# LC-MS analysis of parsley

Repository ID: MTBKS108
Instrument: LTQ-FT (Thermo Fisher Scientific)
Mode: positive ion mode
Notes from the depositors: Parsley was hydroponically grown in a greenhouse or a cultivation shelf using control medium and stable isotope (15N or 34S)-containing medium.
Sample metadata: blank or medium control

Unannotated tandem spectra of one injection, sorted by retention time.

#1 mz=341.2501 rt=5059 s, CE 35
strong (>30%): 323.2899 324.2932
medium (5-30%): 121.0614 135.1012 217.1213
weak (<5%): 109.0526 135.9994 150.1235 157.0165 161.1291 173.0712 203.0583 218.2510 231.1311 245.1500 295.2481 296.2964 300.3127 301.0338 306.3477

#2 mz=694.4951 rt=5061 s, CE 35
strong (>30%): 663.4944
medium (5-30%): 607.4711
weak (<5%): 676.3901

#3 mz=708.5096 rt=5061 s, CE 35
strong (>30%): 663.3817
medium (5-30%): 607.4371

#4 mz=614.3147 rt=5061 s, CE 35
strong (>30%): 567.7603 573.0236 595.4156 596.4094 597.2816
medium (5-30%): 251.1191 257.2332 283.1687 330.9576 412.4035 443.4601 461.6671 475.3397 507.9153 524.3796 552.5250 554.0989 560.4476 566.0427 581.8643 592.6607 605.5781

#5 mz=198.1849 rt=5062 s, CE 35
strong (>30%): 69.0169 80.9866 83.0182 93.0181 95.0929 96.9655 107.0570 121.0656 128.0205
medium (5-30%): 66.9767 72.0972 79.0261 85.1090 86.0872 100.0685 109.1393 110.9626 114.0980 125.0588 156.1629 163.2031 180.1683

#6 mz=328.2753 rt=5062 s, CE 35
strong (>30%): 310.2867
medium (5-30%): 214.1489 250.2878 282.3164 292.3551
weak (<5%): 129.0566 130.1307 131.0401 140.9857 144.1275 155.0424 157.0527 200.1992 213.1883 228.1650 249.2554 299.1501 311.1031

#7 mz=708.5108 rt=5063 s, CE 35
strong (>30%): 663.3301
medium (5-30%): 607.4798
weak (<5%): 689.9171

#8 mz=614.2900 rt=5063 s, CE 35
strong (>30%): 595.4648 596.3131
medium (5-30%): 310.3845 311.2837 343.1058 352.4319 369.9807 425.4982 527.2340 539.4781 554.7204 555.5657 557.7032 560.6758 567.7576 571.7870 572.6639 573.2833 577.4773 590.9194 597.2894 605.9858

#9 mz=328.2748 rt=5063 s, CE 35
strong (>30%): 310.2563
medium (5-30%): 250.1775 282.2918 309.2090
weak (<5%): 110.9957 129.0368 130.0551 143.1166 144.1474 154.9933 156.0724 165.0968 213.1860 214.1931 227.0784 228.1441 249.0195 286.9841 292.2173 300.2927 311.2859

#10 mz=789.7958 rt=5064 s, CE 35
strong (>30%): 677.6385 715.5312 732.9748 733.8079 771.5300
medium (5-30%): 309.0691 310.0694 473.9558 476.1110 495.3041 511.1490 661.7123 680.5637 689.9068 719.7086 731.8046 742.9079 745.1802 766.3521 770.7495 772.2498 781.0322

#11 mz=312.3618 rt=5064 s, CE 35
strong (>30%): 270.8504 294.1510
medium (5-30%): 179.1497 265.9656 276.2383
weak (<5%): 100.9469 102.1277 172.9235 174.0183 183.7924 214.9846 217.1389 226.1740 241.1070 246.2009 247.1974 252.2797 253.3019 254.0423 256.2429 271.7953 285.0529

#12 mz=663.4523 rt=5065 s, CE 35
strong (>30%): 551.3192 607.3730
medium (5-30%): 495.3994

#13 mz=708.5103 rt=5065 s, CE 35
strong (>30%): 663.4596
medium (5-30%): 607.3813
weak (<5%): 689.8190

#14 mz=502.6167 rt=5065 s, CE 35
strong (>30%): 461.2417 467.0998 484.2330 485.3161
medium (5-30%): 227.1219 290.8403 350.2995 351.0523 354.1375 409.2338 410.2319 418.9254 432.3721 435.3920 438.9262 440.7959 448.2437 456.2212 457.9546 472.2952 492.9515 493.8149

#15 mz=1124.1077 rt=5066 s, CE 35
strong (>30%): 777.9208 967.7769 991.2424 1037.1306 1061.7275 1088.6243
medium (5-30%): 657.0378 743.7212 779.1354 789.5531 833.5223 842.5789 892.1783 1031.4663 1033.1360 1070.4292 1081.7228 1101.2980 1109.7402

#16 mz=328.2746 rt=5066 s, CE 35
strong (>30%): 310.2812
medium (5-30%): 250.2759 309.2587
weak (<5%): 129.0742 143.0130 144.0688 213.0755 214.1187 228.1391 240.1812 249.1839 282.2430 286.7482 292.3213 299.7074

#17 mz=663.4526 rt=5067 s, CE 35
strong (>30%): 551.3251 607.3001
medium (5-30%): 495.3420

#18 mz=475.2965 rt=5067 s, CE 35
strong (>30%): 363.2873 419.1691
weak (<5%): 431.3142

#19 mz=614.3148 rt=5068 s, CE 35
strong (>30%): 511.3530 568.7124 578.7194 595.5723 596.4301 597.1419
medium (5-30%): 261.0546 293.1970 325.3448 360.1531 415.4830 419.0895 479.0526 517.4974 523.6545 540.3528 550.4340 555.5942 567.4769 577.4059 594.7496 606.1239

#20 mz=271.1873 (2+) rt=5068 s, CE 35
strong (>30%): 253.1584
medium (5-30%): 147.1383 159.0780 173.2278 197.2402 211.1030 213.1777 227.2336 228.9820 230.0215 242.7872 243.3937
weak (<5%): 118.9542 135.0585 143.0874 175.1191 201.3864 215.3145 235.1888 253.9631 255.0636 257.3739

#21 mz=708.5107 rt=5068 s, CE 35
strong (>30%): 663.4356 664.3962
medium (5-30%): 607.3550 608.3765 691.2125
weak (<5%): 551.4998 672.7184 674.7626 691.9401 699.7534

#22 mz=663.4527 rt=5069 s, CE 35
strong (>30%): 551.3513 607.3464
medium (5-30%): 495.3932

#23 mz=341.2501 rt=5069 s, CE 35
strong (>30%): 323.2740
medium (5-30%): 121.0313 135.1567 247.2772
weak (<5%): 107.0566 149.1456 161.1114 217.1554 231.1855 245.2936 299.1812 305.3702

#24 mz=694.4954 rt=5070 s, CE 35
strong (>30%): 663.5294 664.4252
medium (5-30%): 608.4156 677.9710
weak (<5%): 607.2695 677.1874

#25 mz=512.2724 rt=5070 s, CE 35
strong (>30%): 493.4160 494.4680
medium (5-30%): 259.2617 367.2726 370.7402 409.8633 418.3460 420.5145 423.2884 438.3024 449.4960 452.3978 454.2827 463.2737 466.3572 467.8958 475.5317 476.3209 477.3568 489.1964 495.3236 503.8316

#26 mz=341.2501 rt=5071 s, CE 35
strong (>30%): 323.2703
medium (5-30%): 121.1150 135.0956 247.2946
weak (<5%): 109.0546 149.1155 161.1689 173.0751 217.1805 231.1312 245.2637 305.2641 322.3483

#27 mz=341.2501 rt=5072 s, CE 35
strong (>30%): 325.2862
medium (5-30%): 307.1313
weak (<5%): 109.0390 123.0430 247.3070 296.8656 323.7209

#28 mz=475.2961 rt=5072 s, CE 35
strong (>30%): 363.2551 419.1546
medium (5-30%): 457.4414
weak (<5%): 429.3091

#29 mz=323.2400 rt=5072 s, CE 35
strong (>30%): 183.1414 247.2966 305.3398
medium (5-30%): 109.1172 121.0920 133.1504 135.0733 143.0650 154.8944 157.1206 169.0600 181.0852 197.2092 209.0975 213.0023 227.1889 235.1700 265.1276 277.3025 282.1005 287.1897 295.2407

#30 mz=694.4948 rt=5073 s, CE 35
strong (>30%): 663.4808 664.4677
medium (5-30%): 608.5040
weak (<5%): 607.5202 677.0096 677.6924

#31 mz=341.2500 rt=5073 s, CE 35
strong (>30%): 323.2347
medium (5-30%): 121.0081 135.1481 247.2442
weak (<5%): 149.0710 161.0421 173.0598 217.0765 231.1773 245.1774 299.1782 305.3065

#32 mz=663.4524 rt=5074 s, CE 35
strong (>30%): 551.3439 552.4391 607.4180 608.4818
medium (5-30%): 496.3912
weak (<5%): 495.4233

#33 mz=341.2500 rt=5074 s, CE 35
strong (>30%): 325.2863
medium (5-30%): 307.2552
weak (<5%): 109.0516 135.0487 301.1812 314.3723

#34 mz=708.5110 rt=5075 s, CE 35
strong (>30%): 663.4677 664.4212
medium (5-30%): 607.3292 608.3832 691.6720
weak (<5%): 651.3032 690.8076 692.5273

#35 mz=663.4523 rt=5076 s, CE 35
strong (>30%): 551.3167 552.3147 607.3550 608.4044
medium (5-30%): 495.3063
weak (<5%): 496.3311

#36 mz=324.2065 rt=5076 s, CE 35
strong (>30%): 268.1550
weak (<5%): 212.1364

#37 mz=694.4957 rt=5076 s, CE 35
strong (>30%): 663.4371 664.5171
medium (5-30%): 607.5095 608.4392 677.3279
weak (<5%): 635.6565

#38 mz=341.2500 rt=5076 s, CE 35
strong (>30%): 325.2875
medium (5-30%): 307.2983
weak (<5%): 109.0576 247.2290 249.2340 314.3684

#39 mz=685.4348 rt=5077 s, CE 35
strong (>30%): 415.2756 417.0037 425.8842 575.1237 606.3786 639.3028 655.9310 667.0656 667.8674
medium (5-30%): 238.1698 343.2127 439.3331 454.5449 472.9638 496.8036 528.0494 591.7402 625.2213 627.0432 641.5081 649.5424 661.7848

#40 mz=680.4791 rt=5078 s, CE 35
strong (>30%): 590.9103 633.1948 634.6882 658.6474 661.8945 662.6929 663.3449 671.3460
medium (5-30%): 291.2582 403.3735 404.3295 449.2001 469.1378 500.9785 523.9892 537.3384 547.2277 606.0273 612.9647 619.8563 621.6078 639.1761

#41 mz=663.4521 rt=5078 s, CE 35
strong (>30%): 551.3477 552.4178 607.3840 608.4586
medium (5-30%): 496.3338
weak (<5%): 495.3414 646.3071

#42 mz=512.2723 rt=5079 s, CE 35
strong (>30%): 466.9680 489.0226 494.4526
medium (5-30%): 199.2098 260.2549 360.3611 364.7803 391.2427 423.1804 431.2104 436.1883 449.4470 452.3245 455.3072 456.3456 463.4363 465.7223 470.9434 491.2409 497.0070 502.8998 503.7933

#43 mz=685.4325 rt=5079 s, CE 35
strong (>30%): 647.3030 648.7543 657.3477 667.4592
medium (5-30%): 314.7829 340.9207 367.2832 397.2751 466.8129 511.1968 530.6288 537.1954 574.8156 584.1306 595.1973 605.3054 639.6838 645.3649 650.8401 666.5218 671.6868 681.5372

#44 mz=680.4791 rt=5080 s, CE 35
strong (>30%): 391.4061 621.6226 634.0543 639.7720 661.9261 662.6162 663.5338
medium (5-30%): 394.2439 401.1733 450.9263 464.4648 482.3395 525.0885 538.9145 563.6124 578.1158 617.3348 623.5317 634.6653 640.9792 670.7436 671.9692

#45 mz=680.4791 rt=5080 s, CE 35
strong (>30%): 662.9054 663.7836
medium (5-30%): 325.7056 455.6824 481.2710 498.0848 516.1971 526.5727 532.8115 577.6475 584.5950 593.3922 608.3298 610.8277 619.7010 621.7863 622.5253 625.6099 637.4605 638.7380 645.3537 664.6270

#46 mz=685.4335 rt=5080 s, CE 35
strong (>30%): 340.2389 363.3090 427.5165 453.4045 497.1978 606.1805 628.9723 635.3839 649.5561 666.7573 667.4093 668.4684 676.8998
medium (5-30%): 291.2514 409.2563 448.5255 472.1534 495.1038 562.4432 612.7267 639.3078 650.6653

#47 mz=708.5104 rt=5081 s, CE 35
strong (>30%): 663.4239 664.4195
medium (5-30%): 607.4611 608.4809 691.2230
weak (<5%): 649.0272 662.7966 665.1399 668.2161

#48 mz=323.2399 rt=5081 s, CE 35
strong (>30%): 183.0872 247.2862 305.2699
medium (5-30%): 95.0270 109.0234 120.9736 135.0461 149.1134 157.1269 163.0975 168.8571 179.0669 181.0711 185.1568 197.0717 227.0546 245.2794 265.0592 268.1154 287.2562 295.1835 308.1745

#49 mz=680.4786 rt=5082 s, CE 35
strong (>30%): 394.2572 634.4503 662.0262 662.8655
medium (5-30%): 327.2063 378.4072 389.1718 402.9409 406.2916 435.5323 551.5384 594.9379 599.6277 608.2863 619.2527 625.3499 626.8087 640.1995 642.6433 658.2906 665.5160 671.6531

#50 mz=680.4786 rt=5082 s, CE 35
strong (>30%): 663.2060
medium (5-30%): 352.3575 353.3840 409.4621 423.2774 429.8638 453.2064 459.3353 467.5427 479.4211 562.8160 565.2014 592.8781 607.6736 635.6478 640.0289 643.6909 645.5718 657.9521 664.2319 666.8036 671.8123

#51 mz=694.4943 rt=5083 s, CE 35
strong (>30%): 663.4454
weak (<5%): 606.8952 607.5178

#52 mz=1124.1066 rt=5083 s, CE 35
strong (>30%): 969.9200 1109.1572
medium (5-30%): 442.8966 540.2203 598.3257 646.8961 768.1165 807.8085 879.2047 959.1147 992.0902 1050.7897 1060.5623 1063.8445 1097.3362 1105.2092 1106.7229

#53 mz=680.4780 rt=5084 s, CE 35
strong (>30%): 662.7474 663.5119
medium (5-30%): 269.2615 311.2305 427.2517 436.4899 449.2932 488.3351 491.7430 546.0016 547.9886 567.7444 608.8558 621.3664 623.4702 633.9818 636.5386 644.7154 645.6432 651.2986 665.8337 672.1863

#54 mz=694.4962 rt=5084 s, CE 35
strong (>30%): 663.4654
medium (5-30%): 607.3901
weak (<5%): 676.1533

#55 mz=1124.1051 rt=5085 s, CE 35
strong (>30%): 371.1312 661.3942 755.0421 781.7505 792.4432 879.4802 909.1890 990.0659 990.8787 1052.8739 1056.1628 1064.9521 1066.1174 1073.3840 1079.8673 1106.7266 1121.8427 1122.5295
medium (5-30%): 778.9711 854.1229 881.1685 1087.3490

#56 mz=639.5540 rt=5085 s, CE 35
strong (>30%): 389.3738 621.3464
medium (5-30%): 323.1009 353.1472 369.1126 386.6508 388.2178 407.2282 411.8555 421.1614 491.3836 543.0669 551.1368 561.6180 562.6248 579.3528 580.4058 593.5760 600.5853 611.6002 613.0727 622.3946

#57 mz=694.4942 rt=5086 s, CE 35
strong (>30%): 663.4136
medium (5-30%): 607.3929

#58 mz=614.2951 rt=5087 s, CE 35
strong (>30%): 395.3869 535.5279 553.3973 568.4705 573.3445 577.3719 595.4494 596.4313
medium (5-30%): 237.1659 295.1570 321.1855 351.3309 396.3979 408.1876 431.4009 494.6558 500.9981 512.5849 523.3157 557.5971 560.0872 594.1845

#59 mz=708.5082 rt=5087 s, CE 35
strong (>30%): 663.3930
medium (5-30%): 607.3993
weak (<5%): 551.4244 690.3029 699.3921

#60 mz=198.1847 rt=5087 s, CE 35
strong (>30%): 68.9994 80.9931 83.0456 93.0221 95.0775 97.0726 100.0595 106.9374 111.0735 113.9606 121.0410 128.0356 180.1281
medium (5-30%): 66.9053 71.0062 72.0394 79.0285 86.0300 125.0419 142.0773 156.1232 163.0608

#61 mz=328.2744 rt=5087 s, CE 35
strong (>30%): 310.3691
medium (5-30%): 250.2267 282.1918
weak (<5%): 97.0651 112.1105 129.0255 129.9886 130.9413 143.0963 197.1616 212.9993 214.1105 227.0935 228.1956 249.1919 268.3039 287.1232 292.2375

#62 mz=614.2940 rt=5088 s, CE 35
strong (>30%): 567.9202 572.2130 595.4219 596.3923 597.5065
medium (5-30%): 341.0084 396.4744 417.2520 479.0450 515.3390 526.3530 529.1077 533.5263 541.0184 555.4958 569.6622 573.1301 576.1526 577.5664 579.5942 590.6138 607.3984

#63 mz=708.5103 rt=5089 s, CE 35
strong (>30%): 663.4766
medium (5-30%): 607.3871
weak (<5%): 689.8596 690.6171
